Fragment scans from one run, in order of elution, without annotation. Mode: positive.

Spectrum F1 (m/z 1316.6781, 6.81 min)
986.5212 45
720.3367 19
698.3197 23
629.2974 57
611.2871 22
601.3040 21
573.2672 19
522.2557 23
504.2465 40
486.2355 41
482.2289 69
464.2183 100
436.2240 34
405.1767 27
403.1980 29
383.1602 49
378.2385 17
365.1499 64
334.1762 63
318.1448 21
316.1658 31
296.1284 28
247.1442 35
235.1079 41
231.1704 50
219.1492 28
213.0909 19
120.0808 58

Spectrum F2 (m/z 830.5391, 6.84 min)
830.5391 84
813.5305 6
812.5287 17
794.5181 5
787.5162 7
786.5128 33
769.5063 9
768.5030 34
750.4950 7
701.4597 13
684.4535 6
683.4502 29
675.4819 5
665.4388 16
658.4762 19
657.4724 100
647.4282 5
640.4192 5
639.4636 18
639.4238 24
622.4148 7
621.4118 33
614.4480 7
613.4442 30
603.4011 6
595.4336 26
577.4242 7
323.1465 7

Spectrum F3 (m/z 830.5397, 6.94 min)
830.5391 83
813.5311 5
812.5289 18
794.5177 6
787.5163 10
786.5131 33
769.5051 8
768.5023 32
750.4931 8
701.4604 11
684.4535 7
683.4499 29
665.4390 14
658.4759 19
657.4724 100
647.4288 6
640.4207 6
639.4635 16
639.4238 25
622.4147 6
621.4114 32
614.4476 5
613.4441 27
603.4008 8
596.4369 5
595.4334 27
577.4227 7
323.1467 7

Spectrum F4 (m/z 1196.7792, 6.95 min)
1196.7791 37
1179.7616 5
1178.7662 7
1177.8987 4
1153.7919 7
1152.7926 38
1147.7432 26
1146.7408 100
1135.7731 8
1134.7762 15
1129.7312 9
1128.7246 9
1103.7572 30
1102.7506 70
1084.7356 11
1043.7292 12
1042.7311 39
1024.7120 11
878.0964 5
654.2344 4
537.2671 4
493.6965 4
295.0902 5
167.1066 4
163.1945 4
118.1022 4

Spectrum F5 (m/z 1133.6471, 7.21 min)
885.4706 16
754.3775 23
602.3176 12
584.3086 22
533.2968 14
515.2863 79
487.2916 11
470.2614 13
452.2499 15
431.2870 12
420.2132 22
413.2769 12
402.2025 100
384.1919 64
371.1925 22
369.2140 12
356.1973 11
303.1339 39
300.1916 32
285.1236 35
284.1606 12
282.1811 17
255.1701 10
231.1703 21
213.1593 15
201.1235 17
187.1080 12
185.1649 10

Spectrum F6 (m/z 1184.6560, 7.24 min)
952.5333 12
919.4560 25
806.3726 14
788.3618 33
719.3413 14
701.3299 13
686.3510 14
618.2925 27
567.2815 17
549.2709 77
521.2758 31
488.2710 12
470.2614 15
452.2504 16
420.2130 19
402.2025 100
384.1920 74
371.1923 18
356.1972 16
334.1761 21
303.1341 44
300.1916 24
285.1234 45
282.1813 13
231.1704 30
213.1599 12
201.1235 13
120.0808 17

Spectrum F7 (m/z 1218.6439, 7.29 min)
1199.7601 22
1174.7831 29
1173.7814 47
1156.7726 14
1155.7710 19
953.4379 13
788.3610 22
618.2919 21
567.2808 13
549.2705 65
521.2755 25
504.2455 19
486.2351 19
420.2124 21
405.1771 20
403.1992 13
402.2025 100
384.1918 84
356.1967 15
334.1762 35
318.1449 15
316.1656 20
303.1338 37
285.1234 52
247.1441 19
235.1078 24
231.1703 27
120.0807 37

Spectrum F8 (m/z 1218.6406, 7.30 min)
1200.7664 20
1199.7615 27
1174.7836 62
1173.7816 80
1156.7751 27
1155.7690 33
788.3622 23
618.2919 22
550.2729 16
549.2712 71
521.2756 28
504.2448 21
486.2353 20
420.2137 25
405.1771 16
403.2007 18
402.2023 100
384.1919 84
356.1965 20
334.1760 44
316.1656 20
313.2741 17
303.1339 39
285.1234 43
247.1441 23
235.1078 26
231.1705 29
120.0808 41

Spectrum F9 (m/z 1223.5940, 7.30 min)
1223.5948 100
1205.5835 4
1179.5620 11
1161.5605 4
1110.5087 9
1066.4862 4
733.2382 2
637.9423 3
576.5522 2
467.1197 2
428.4216 2
426.7315 2
327.2877 2
307.9268 2
299.2586 2
174.2110 2

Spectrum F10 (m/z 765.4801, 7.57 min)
765.4758 77
734.4533 24
733.4501 100

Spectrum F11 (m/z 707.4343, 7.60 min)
707.4343 80
676.4114 22
675.4081 100
674.3961 3
567.4984 7

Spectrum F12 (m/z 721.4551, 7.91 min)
721.4493 60
690.4271 23
689.4236 100
688.4089 3
580.5393 5
580.5009 15
579.5362 6
579.4974 22
123.0803 3
123.0415 2
121.1012 2
109.1012 3

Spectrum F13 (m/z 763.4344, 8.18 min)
763.4384 100
746.4366 1
745.4322 3
744.4770 1
732.4645 1
731.4623 9
730.4585 19
149.1329 1
123.1166 1
123.0804 1
123.0414 1
121.1010 1
109.1012 1

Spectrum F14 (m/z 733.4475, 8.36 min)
733.4420 6
702.4274 25
701.4241 100
593.5522 6
593.5140 10
592.5389 5
591.5360 5

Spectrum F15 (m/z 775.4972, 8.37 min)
775.4971 25
744.4743 26
743.4712 100

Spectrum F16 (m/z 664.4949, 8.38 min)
552.3323 6
551.3286 8
524.4758 20
523.4725 100
496.2698 9
495.2665 15
439.2027 3
268.2633 2
137.1326 3
123.1169 4
111.1170 4
109.1014 6

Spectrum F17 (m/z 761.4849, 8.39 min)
761.4808 27
743.4308 4
730.4587 23
729.4555 100

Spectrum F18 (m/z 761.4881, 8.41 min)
761.4830 22
743.4320 5
730.4588 23
729.4556 100

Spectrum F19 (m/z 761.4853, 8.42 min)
761.4813 24
743.4308 4
730.4591 24
729.4556 100

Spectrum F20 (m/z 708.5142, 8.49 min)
664.4570 4
663.4534 16
608.3946 14
607.3917 67
593.3831 8
568.5018 16
567.4987 58
552.3325 19
551.3287 100
523.4697 3
496.2696 10
495.2663 61
439.2026 4
327.2900 5
313.2737 2
125.0962 3
123.1169 3
123.0803 3
121.1012 3
109.1012 3

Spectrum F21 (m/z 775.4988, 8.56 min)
775.4984 23
744.4735 22
743.4716 100
700.4483 3
699.4428 9
393.2553 2
373.1603 2
313.3826 3
313.3648 4
313.3483 4
313.3331 5
313.3199 3
313.3055 3
208.1478 2
153.0482 3
109.1011 3

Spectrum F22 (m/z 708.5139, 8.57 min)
664.4575 5
663.4535 11
661.0497 2
608.3945 18
607.3914 68
568.5004 5
567.4987 20
552.3328 17
551.3289 100
496.2708 10
495.2662 67
489.5243 2
439.2037 3
327.2881 3
313.3547 3
313.3402 3
313.3262 3
285.1713 2
249.1486 3
153.8023 2
123.0804 2
113.0599 3

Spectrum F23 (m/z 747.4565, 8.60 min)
747.4605 31
729.4548 2
716.4431 22
715.4396 100

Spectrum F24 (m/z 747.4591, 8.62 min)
747.4658 100
729.4550 5
716.4426 21
715.4392 95
714.4633 2

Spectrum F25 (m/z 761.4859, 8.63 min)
761.4886 65
744.4374 2
743.4322 5
730.4594 23
729.4556 100

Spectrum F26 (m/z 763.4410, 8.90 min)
763.4386 100
746.4387 2
745.4293 7
732.4637 2
731.4624 14
730.4589 25
729.4528 1
719.4504 1

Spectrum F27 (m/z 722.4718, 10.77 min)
722.4713 100
680.4326 1
679.4293 4
581.5064 3
580.5401 2
580.5020 5
568.5029 1
567.4985 3
494.2630 1
480.2462 3
467.2338 1
466.2310 7
452.2157 1
444.2480 1
423.1879 1
415.2220 3
402.2104 1
401.2066 8
387.1904 1
315.2278 1
301.2114 2
287.1967 1
226.9517 1
185.9904 4
167.9798 12
124.9374 1
123.0417 1
109.1012 1

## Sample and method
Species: Streptomyces sp.
Mass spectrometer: Q Exactive
Preparation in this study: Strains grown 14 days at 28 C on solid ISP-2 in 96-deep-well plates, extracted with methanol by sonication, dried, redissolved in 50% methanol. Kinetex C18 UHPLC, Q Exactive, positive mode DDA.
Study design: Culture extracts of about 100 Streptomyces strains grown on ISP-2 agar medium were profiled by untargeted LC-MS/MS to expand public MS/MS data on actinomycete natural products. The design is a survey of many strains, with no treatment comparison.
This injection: method: C18 reversed phase, positive mode DDA, Q Exactive; extract: methanol; material: culture extract; time: 14 days; medium: ISP-2 agar
Data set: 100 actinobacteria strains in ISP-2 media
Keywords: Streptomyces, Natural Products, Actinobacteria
